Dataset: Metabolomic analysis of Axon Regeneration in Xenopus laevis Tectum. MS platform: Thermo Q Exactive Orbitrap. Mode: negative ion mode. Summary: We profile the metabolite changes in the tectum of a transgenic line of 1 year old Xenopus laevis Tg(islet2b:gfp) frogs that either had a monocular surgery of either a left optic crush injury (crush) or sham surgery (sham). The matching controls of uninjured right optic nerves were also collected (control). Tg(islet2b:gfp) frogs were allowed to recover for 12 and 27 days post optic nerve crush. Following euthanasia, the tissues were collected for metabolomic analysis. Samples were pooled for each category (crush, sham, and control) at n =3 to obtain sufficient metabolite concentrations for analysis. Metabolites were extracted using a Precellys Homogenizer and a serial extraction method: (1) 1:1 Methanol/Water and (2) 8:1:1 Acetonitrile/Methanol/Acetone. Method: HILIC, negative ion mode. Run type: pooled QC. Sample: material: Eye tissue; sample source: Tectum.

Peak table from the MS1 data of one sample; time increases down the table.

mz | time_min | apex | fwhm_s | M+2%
330.9639 | 5.93 | 2.3e3 | 17 | -
400.9096 | 5.93 | 2.2e3 | 20 | -
181.9758 | 5.93 | 1.7e3 | 24 | -
179.0554 | 5.93 | 1.5e3 | 26 | -
230.8998 | 5.93 | 1.5e3 | 23 | -
223.0498 | 5.93 | 1.4e3 | 20 | -
398.9513 | 5.93 | 1.1e3 | 21 | -
312.8646 | 5.93 | 1.1e3 | 26 | -
185.0756 | 5.93 | 1.0e3 | 12 | -
364.8780 | 5.93 | 9.6e2 | 20 | -
432.8654 | 5.93 | 8.8e2 | 6 | -
128.8770 | 5.93 | 7.9e2 | 12 | -
366.8751 | 5.93 | 7.4e2 | 17 | -
520.9106 | 5.93 | 7.0e2 | 29 | -
510.8818 | 5.93 | 5.2e2 | 15 | -
172.0873 | 5.95 | 2.2e4 | 12 | -
87.7110 | 5.95 | 8.1e2 | 19 | -
87.7115 | 5.95 | 7.7e2 | 39 | -
384.8624 | 5.95 | 6.7e2 | 11 | -
87.7166 | 5.98 | 6.3e2 | 9 | -
82.9706 | 6.08 | 7.4e3 | 6 | -
87.7118 | 6.08 | 7.5e2 | 37 | -
102.9556 | 6.13 | 1.4e4 | 9 | -
82.9706 | 6.13 | 9.9e3 | 5 | -
105.0182 | 6.13 | 7.9e3 | 5 | -
104.9527 | 6.13 | 5.3e3 | 6 | -
82.9529 | 6.13 | 3.7e3 | 9 | -
134.8639 | 6.13 | 3.3e3 | 8 | -
89.0232 | 6.13 | 2.9e3 | 8 | -
92.9268 | 6.13 | 2.8e3 | 8 | -
94.9238 | 6.13 | 2.0e3 | 11 | -
91.0039 | 6.13 | 1.5e3 | 9 | -
176.0670 | 6.13 | 7.0e2 | 24 | -
250.8842 | 6.13 | 6.4e2 | 16 | -
87.7125 | 6.16 | 5.7e2 | 73 | -
130.0611 | 6.19 | 1.7e3 | 14 | -
172.9572 | 6.26 | 4.2e2 | 27 | -
190.9279 | 6.29 | 1.2e4 | 5 | -
105.0181 | 6.29 | 5.6e3 | 6 | -
180.8990 | 6.29 | 3.9e3 | 16 | -
158.8458 | 6.29 | 2.3e3 | 8 | -
198.0492 | 6.29 | 2.0e3 | 19 | -
137.0081 | 6.29 | 1.8e3 | 6 | -
130.9565 | 6.29 | 1.2e3 | 11 | -
340.9193 | 6.29 | 8.4e2 | 37 | -
146.9821 | 6.29 | 7.3e2 | 22 | -
468.8972 | 6.29 | 7.2e2 | 27 | -
266.0373 | 6.29 | 5.3e2 | 27 | -
194.9148 | 6.31 | 8.0e2 | 14 | -
196.0723 | 6.34 | 1.9e4 | 16 | -
132.8668 | 6.34 | 1.3e4 | 11 | -
127.0002 | 6.34 | 4.3e3 | 16 | -
264.0604 | 6.34 | 4.3e3 | 16 | -
189.9310 | 6.34 | 3.5e3 | 17 | -
174.9554 | 6.34 | 2.6e3 | 20 | -
157.0110 | 6.34 | 2.1e3 | 20 | -
254.0315 | 6.34 | 1.7e3 | 11 | -
181.8993 | 6.34 | 7.3e2 | 16 | -
235.9261 | 6.34 | 6.7e2 | 14 | -
408.9069 | 6.34 | 6.5e2 | 37 | -
400.0354 | 6.34 | 6.0e2 | 22 | -
256.0285 | 6.34 | 5.6e2 | 20 | -
108.9008 | 6.34 | 5.5e2 | 16 | -
374.8334 | 6.34 | 5.5e2 | 20 | -
185.0757 | 6.34 | 5.4e2 | 14 | -
152.9378 | 6.34 | 5.0e2 | 11 | -
334.0250 | 6.34 | 4.8e2 | 16 | -
117.0182 | 6.34 | 4.8e2 | 23 | -
128.9585 | 6.36 | 1.3e4 | 13 | -
190.9279 | 6.36 | 1.1e4 | 6 | -
316.9481 | 6.36 | 9.3e3 | 20 | -
104.9527 | 6.36 | 5.2e3 | 13 | -
129.9748 | 6.36 | 3.0e3 | 14 | -
332.0480 | 6.36 | 2.1e3 | 17 | -
366.8751 | 6.36 | 6.6e2 | 8 | -
466.9389 | 6.36 | 6.4e2 | 22 | -
320.9350 | 6.36 | 6.0e2 | 27 | -
520.9106 | 6.36 | 5.5e2 | 17 | -
245.0434 | 6.36 | 5.2e2 | 20 | -
82.9706 | 6.39 | 8.0e3 | 8 | -
84.9499 | 6.39 | 1.4e3 | 11 | -
381.1605 | 6.39 | 5.2e2 | 16 | -
121.9430 | 6.39 | 5.0e2 | 11 | -
164.9266 | 6.39 | 4.5e2 | 8 | -
102.9556 | 6.47 | 1.9e4 | 16 | -
105.0182 | 6.47 | 1.2e4 | 20 | -
82.9529 | 6.47 | 6.7e3 | 9 | -
91.0042 | 6.47 | 2.9e3 | 11 | -
107.9927 | 6.47 | 1.7e3 | 8 | -
218.9632 | 6.47 | 1.5e3 | 23 | -
119.0339 | 6.47 | 1.5e3 | 11 | -
322.0191 | 6.47 | 1.3e3 | 20 | -
364.8781 | 6.47 | 8.4e2 | 17 | -
91.0255 | 6.47 | 7.9e2 | 17 | -
90.9791 | 6.47 | 5.4e2 | 14 | -
315.8778 | 6.47 | 5.2e2 | 16 | -
116.9714 | 6.47 | 5.2e2 | 16 | -
198.9447 | 6.47 | 4.2e2 | 24 | -
102.9556 | 6.55 | 1.9e4 | 25 | -
190.9279 | 6.55 | 1.3e4 | 11 | -
82.9706 | 6.55 | 1.2e4 | 13 | -
170.9435 | 6.55 | 1.1e4 | 22 | -
134.8639 | 6.55 | 1.1e4 | 22 | -
89.0232 | 6.55 | 3.9e3 | 24 | -
94.9238 | 6.55 | 2.9e3 | 22 | -
144.9909 | 6.55 | 6.2e2 | 20 | -
87.7111 | 6.62 | 8.1e2 | 51 | -
91.0113 | 6.62 | 6.7e2 | 28 | -
90.9940 | 6.62 | 6.2e2 | 16 | -
635.6417 | 6.62 | 4.4e2 | 9 | -
158.8458 | 6.65 | 5.3e3 | 6 | -
137.0082 | 6.65 | 5.0e3 | 11 | -
208.9342 | 6.65 | 4.0e3 | 9 | -
374.9068 | 6.65 | 3.7e3 | 9 | -
230.8997 | 6.65 | 3.1e3 | 16 | -
225.0614 | 6.65 | 3.0e3 | 14 | -
296.8905 | 6.65 | 3.0e3 | 16 | -
162.9117 | 6.65 | 2.3e3 | 16 | -
136.9088 | 6.65 | 2.0e3 | 16 | -
171.8703 | 6.65 | 2.0e3 | 13 | -
182.0219 | 6.65 | 1.7e3 | 9 | -
186.1031 | 6.65 | 1.4e3 | 39 | -
210.9313 | 6.65 | 1.3e3 | 17 | -
138.8591 | 6.65 | 1.2e3 | 25 | -
135.0748 | 6.65 | 1.0e3 | 16 | -
330.8904 | 6.65 | 8.1e2 | 22 | -
232.0493 | 6.65 | 7.6e2 | 31 | -
206.9441 | 6.65 | 7.5e2 | 16 | -
158.9778 | 6.65 | 6.9e2 | 42 | -
218.9594 | 6.65 | 4.2e2 | 13 | -
208.0643 | 6.71 | 2.1e4 | 16 | 38
190.9279 | 6.71 | 2.1e4 | 8 | -
134.8639 | 6.71 | 2.1e4 | 6 | -
128.9585 | 6.71 | 2.1e4 | 11 | -
170.8701 | 6.71 | 2.1e4 | 13 | -
172.8672 | 6.71 | 1.4e4 | 8 | -
238.9316 | 6.71 | 1.2e4 | 16 | -
180.8990 | 6.71 | 1.0e4 | 13 | -
136.8621 | 6.71 | 8.6e3 | 16 | -
258.9160 | 6.71 | 8.2e3 | 16 | -
215.0325 | 6.71 | 7.7e3 | 16 | -
127.0002 | 6.71 | 6.8e3 | 9 | -
189.9310 | 6.71 | 6.8e3 | 13 | -
113.9878 | 6.71 | 6.5e3 | 8 | -
264.9346 | 6.71 | 6.1e3 | 9 | -
196.9465 | 6.71 | 5.7e3 | 16 | -
384.9357 | 6.71 | 5.7e3 | 13 | -
306.9194 | 6.71 | 5.4e3 | 16 | -
172.9406 | 6.71 | 5.3e3 | 14 | -
218.0932 | 6.71 | 5.3e3 | 27 | -
174.9554 | 6.71 | 5.2e3 | 14 | -
228.9027 | 6.71 | 5.0e3 | 9 | -
146.9377 | 6.71 | 4.9e3 | 8 | -
326.9036 | 6.71 | 4.8e3 | 8 | -
129.9747 | 6.71 | 4.5e3 | 16 | -
248.8871 | 6.71 | 4.5e3 | 11 | -
204.9437 | 6.71 | 4.4e3 | 14 | -
240.9287 | 6.71 | 4.1e3 | 9 | -
136.8609 | 6.71 | 3.8e3 | 8 | -
166.8324 | 6.71 | 3.5e3 | 14 | -
332.9222 | 6.71 | 3.5e3 | 16 | -
126.8800 | 6.71 | 3.4e3 | 9 | -
262.9763 | 6.71 | 3.3e3 | 8 | -
257.9191 | 6.71 | 3.2e3 | 13 | -
182.8961 | 6.71 | 3.0e3 | 14 | -
118.9296 | 6.71 | 3.0e3 | 16 | -
157.0110 | 6.71 | 3.0e3 | 14 | -
150.9407 | 6.71 | 3.0e3 | 8 | -
254.9057 | 6.71 | 2.9e3 | 13 | -
179.9021 | 6.71 | 2.9e3 | 14 | -
194.9882 | 6.71 | 2.7e3 | 9 | -
119.9459 | 6.71 | 2.7e3 | 14 | -
217.0295 | 6.71 | 2.5e3 | 9 | -
316.8747 | 6.71 | 2.5e3 | 8 | -
140.9851 | 6.71 | 2.4e3 | 8 | -
169.8732 | 6.71 | 2.3e3 | 8 | -
322.8933 | 6.71 | 2.2e3 | 9 | -
184.8859 | 6.71 | 2.2e3 | 9 | -
174.8643 | 6.71 | 2.2e3 | 11 | -
135.9700 | 6.71 | 2.1e3 | 9 | -
114.9887 | 6.71 | 2.1e3 | 9 | -
308.9164 | 6.71 | 2.1e3 | 14 | -
220.8709 | 6.71 | 1.9e3 | 14 | -
452.9233 | 6.71 | 1.9e3 | 16 | -
298.8876 | 6.71 | 1.8e3 | 14 | -
194.9148 | 6.71 | 1.7e3 | 8 | -
192.9283 | 6.71 | 1.6e3 | 8 | -
223.0497 | 6.71 | 1.6e3 | 17 | -
203.9468 | 6.71 | 1.6e3 | 11 | -
325.9068 | 6.71 | 1.6e3 | 22 | -
214.1346 | 6.71 | 1.6e3 | 13 | -
186.8829 | 6.71 | 1.6e3 | 20 | -
250.8843 | 6.71 | 1.5e3 | 9 | -
254.0315 | 6.71 | 1.5e3 | 13 | -
384.8624 | 6.71 | 1.5e3 | 39 | -
150.8857 | 6.71 | 1.5e3 | 9 | -
188.9325 | 6.71 | 1.4e3 | 13 | -
332.0479 | 6.71 | 1.4e3 | 6 | -
200.1189 | 6.71 | 1.4e3 | 11 | -
231.9315 | 6.71 | 1.4e3 | 13 | -
